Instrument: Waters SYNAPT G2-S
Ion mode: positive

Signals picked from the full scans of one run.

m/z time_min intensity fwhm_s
340.881 1.23 1.3e2 2
186.996 1.23 2.9e2 1
150.112 1.23 2.7e2 6
132.102 1.23 1.6e2 2
384.558 1.24 9.9e1 2
268.893 1.24 1.4e2 4
219.056 1.24 1.3e2 1
89.071 1.24 1.2e2 2
105.034 1.24 1.8e2 3
186.910 1.24 1.6e2 1
429.035 1.24 1.1e2 1
164.922 1.25 1.6e2 1
348.069 1.25 2.6e2 1
144.927 1.25 1.8e2 1
816.087 1.25 8.8e1 2
135.043 1.25 7.0e1 1
187.127 1.26 1.2e2 2
429.237 1.26 1.2e2 2
186.913 1.26 1.4e2 2
256.963 1.26 1.4e2 2
126.022 1.26 1.2e2 1
410.023 1.27 2.0e2 4
220.971 1.27 1.4e2 1
413.264 1.27 2.2e2 3
170.126 1.27 1.4e2 4
136.930 1.27 9.6e1 3
125.025 1.28 1.0e2 3
84.995 1.28 8.9e1 3
140.093 1.28 7.2e1 3
384.563 1.28 2.5e2 5
261.127 1.28 1.6e2 5
262.980 1.28 1.5e2 5
169.097 1.28 8.7e1 3
157.043 1.31 3.4e2 4
281.098 1.31 1.6e2 3
199.178 1.31 1.3e2 4
790.107 1.31 4.9e1 3
214.952 1.31 5.4e1 2
768.119 1.32 3.5e2 2
140.001 1.32 2.6e2 1
